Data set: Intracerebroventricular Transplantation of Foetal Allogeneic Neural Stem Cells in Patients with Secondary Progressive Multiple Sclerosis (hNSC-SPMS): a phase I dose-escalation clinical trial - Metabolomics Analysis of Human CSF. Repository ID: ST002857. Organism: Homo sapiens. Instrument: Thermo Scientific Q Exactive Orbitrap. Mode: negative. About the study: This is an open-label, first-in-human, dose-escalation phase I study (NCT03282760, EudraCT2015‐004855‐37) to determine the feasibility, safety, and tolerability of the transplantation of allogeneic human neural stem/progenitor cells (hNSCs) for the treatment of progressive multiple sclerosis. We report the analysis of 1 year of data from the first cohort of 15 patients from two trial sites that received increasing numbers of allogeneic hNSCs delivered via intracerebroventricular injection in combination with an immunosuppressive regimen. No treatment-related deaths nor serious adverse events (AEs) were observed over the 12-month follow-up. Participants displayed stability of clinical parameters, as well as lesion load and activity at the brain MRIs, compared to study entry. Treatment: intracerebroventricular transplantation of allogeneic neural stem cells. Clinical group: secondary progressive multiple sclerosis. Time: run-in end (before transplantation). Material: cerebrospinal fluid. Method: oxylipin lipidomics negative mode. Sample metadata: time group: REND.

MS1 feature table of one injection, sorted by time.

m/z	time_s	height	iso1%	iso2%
147.0293	264	2.5e5	-	-
357.0137	264	2.0e5	-	-
193.0353	264	1.6e5	-	-
358.9933	264	1.1e5	-	-
240.0636	264	1.0e5	-	-
101.9323	264	7.9e4	-	-
455.0722	264	7.8e4	-	-
119.9607	264	7.4e4	-	-
213.0250	264	5.7e4	-	-
490.0197	264	5.3e4	-	-
125.0707	264	4.6e4	-	-
152.9671	265	1.3e5	-	-
279.1635	265	6.8e4	-	-
505.0510	265	5.6e4	-	-
221.1542	265	2.7e5	-	-
377.2729	265	2.2e5	-	-
137.0263	265	2.0e5	-	-
538.3149	265	6.1e4	-	-
452.2781	265	5.8e4	-	-
136.0504	265	4.4e4	-	-
449.2545	265	2.2e5	37	-
562.3149	265	1.8e5	-	-
241.1806	265	1.0e5	-	-
349.2361	265	8.7e4	-	-
131.0701	265	6.7e4	-	-
291.1602	265	4.6e4	-	-
447.0812	265	4.3e4	-	-
156.9800	266	6.2e4	-	-
153.1023	266	3.5e4	-	-
121.0394	266	2.8e4	-	-
250.1447	266	1.4e5	-	-
311.2229	266	4.6e4	-	-
499.0898	266	4.3e4	-	-
138.0548	266	4.3e4	-	-
160.8918	266	3.8e4	-	-
116.9194	266	3.5e4	-	-
414.3224	266	3.1e4	-	-
317.0722	266	3.0e4	-	-
523.0614	266	7.7e4	-	-
147.0651	266	4.4e4	-	-
168.1020	266	3.6e4	-	-
270.2155	266	3.2e4	-	-
119.0337	266	3.2e4	-	-
159.1017	266	3.2e4	-	-
316.9474	266	2.6e4	-	-
635.0373	267	1.0e5	51	75
449.0601	267	3.5e4	-	-
118.9256	267	3.0e4	-	-
645.0659	267	1.8e5	66	47
218.9818	267	5.2e4	-	-
155.0815	267	4.0e4	-	-
492.3545	267	4.0e4	-	-
584.4360	267	3.8e4	-	-
162.0188	267	3.0e4	-	-
187.1332	267	2.4e4	-	-
256.2360	267	2.1e4	-	-
171.0655	267	2.1e4	-	-
103.0386	268	1.6e5	-	-
208.9751	268	2.2e5	-	-
477.0930	268	2.1e5	-	-
434.1307	268	2.0e5	-	-
226.9863	268	1.9e5	-	-
761.1508	268	1.8e5	69	55
507.1390	268	1.7e5	31	-
346.0309	268	1.7e5	-	-
180.9722	268	1.6e5	-	-
488.1077	268	1.2e5	48	-
388.2862	268	1.2e5	-	-
491.0893	268	1.0e5	-	-
583.4327	268	1.0e5	-	-
244.9971	268	9.8e4	-	-
487.0540	268	8.7e4	-	-
483.0593	268	8.2e4	-	-
469.0437	268	8.1e4	-	-
667.0477	268	7.3e4	-	-
139.0059	268	7.0e4	-	-
266.9624	268	6.6e4	-	-
302.0229	268	6.6e4	-	-
641.1066	268	6.3e4	-	-
474.0935	268	5.9e4	-	-
102.7793	268	5.2e4	-	-
463.0773	268	5.1e4	-	-
323.1687	268	4.8e4	-	-
485.0543	268	4.2e4	-	-
154.9462	268	3.7e4	-	-
104.9525	268	3.6e4	-	-
452.0721	268	2.5e5	32	-
347.0115	268	2.4e5	-	-
503.0687	268	2.1e5	37	-
539.0944	268	1.8e5	37	-
689.1110	268	1.7e5	59	40
274.9717	268	1.7e5	-	-
419.9599	268	1.6e5	-	-
465.0551	268	1.5e5	-	-
363.0422	268	1.3e5	-	-
417.0705	268	1.2e5	-	-
347.0281	268	1.2e5	-	-
527.0196	268	1.1e5	54	-
717.1057	268	9.0e4	-	-
390.2660	268	8.6e4	-	-
102.9554	268	8.2e4	-	-
420.9572	268	8.1e4	-	-
634.0150	268	8.0e4	-	-
313.1749	268	7.6e4	-	-
718.1055	268	7.2e4	-	-
388.8593	268	5.9e4	-	-
302.9852	268	5.9e4	-	-
491.1073	268	5.6e4	-	-
599.3593	268	5.0e4	-	-
448.0496	268	4.6e4	-	-
558.9897	268	4.1e4	-	-
216.1237	268	3.6e4	-	-
215.0044	268	3.5e4	-	-
232.9244	269	3.0e5	-	-
701.2524	269	2.6e5	43	33
465.0922	269	2.0e5	42	-
350.9705	269	2.0e5	-	-
301.0054	269	1.6e5	-	-
305.9638	269	1.4e5	-	-
306.9612	269	9.7e4	-	-
282.9854	269	9.5e4	-	-
507.1034	269	8.5e4	-	-
525.0535	269	8.3e4	-	-
478.0903	269	7.6e4	-	-
467.0551	269	6.5e4	-	-
128.9583	269	6.2e4	-	-
233.9238	269	5.7e4	-	-
489.0017	269	5.6e4	-	-
530.0038	269	5.5e4	-	-
348.0101	269	5.3e4	-	-
569.0667	269	5.1e4	-	-
519.1400	269	4.7e4	-	-
405.0883	269	4.4e4	-	-
535.1341	269	4.1e4	-	-
164.9560	269	3.3e4	-	-
379.1560	269	2.4e5	-	-
433.0128	269	1.1e5	-	-
389.2872	269	9.6e4	-	-
283.9942	269	9.5e4	-	-
287.0443	269	9.0e4	-	-
473.0294	269	8.6e4	-	-
493.9982	269	7.2e4	-	-
369.1270	269	6.3e4	-	-
615.3538	269	6.1e4	-	-
501.0510	269	5.4e4	-	-
431.1237	269	5.2e4	-	-
284.9919	269	4.8e4	-	-
146.9819	269	4.3e4	-	-
358.0132	269	3.4e4	-	-
612.3307	269	7.0e4	-	-
473.1092	270	3.3e4	-	-
153.0659	270	2.5e4	-	-
134.0460	270	2.1e4	-	-
523.0615	270	1.7e5	43	-
380.1592	270	5.1e4	-	-
447.1439	270	3.2e4	-	-
731.1775	270	3.0e4	-	-
315.2542	270	3.0e4	-	-
432.0333	270	2.6e4	-	-
205.1077	270	2.2e4	-	-
215.1284	270	2.1e4	-	-
313.2384	270	1.1e5	-	-
451.0229	270	6.3e4	-	-
729.4795	270	5.1e4	-	-
658.1586	270	4.2e4	-	-
389.2544	270	3.0e4	-	-
134.8935	270	2.5e4	-	-
105.0444	270	2.2e4	-	-
409.2726	271	7.1e4	-	-
416.3373	271	4.2e4	-	-
465.1106	271	3.7e4	-	-
226.0065	271	3.1e4	-	-
161.0446	271	2.7e4	-	-
257.2122	271	2.4e4	-	-
163.0867	271	2.3e4	-	-
447.0642	271	2.3e5	31	16
160.8918	271	5.1e4	-	-
606.3028	271	3.8e4	-	-
218.9819	271	3.6e4	-	-
478.2943	271	3.5e4	-	-
529.3057	271	2.6e4	-	-
185.0812	271	2.5e4	-	-
528.2862	271	2.5e4	-	-
409.0216	271	7.4e4	28	48
423.0445	271	3.8e4	-	-
270.2157	271	3.4e4	-	-
164.9265	271	2.8e4	-	-
161.8931	271	2.7e4	-	-
199.0970	271	2.1e4	-	-
173.0297	271	2.0e4	-	-
397.2264	272	1.6e5	21	-
414.3223	272	3.7e4	-	-
108.0441	272	2.6e4	-	-
125.0708	272	2.3e4	-	-
421.2267	272	1.6e5	21	-
441.2526	272	8.3e4	20	-
485.2789	272	5.0e4	-	-
656.3186	272	4.4e4	-	-
583.1388	272	4.1e4	-	-
578.3020	272	2.9e4	-	-
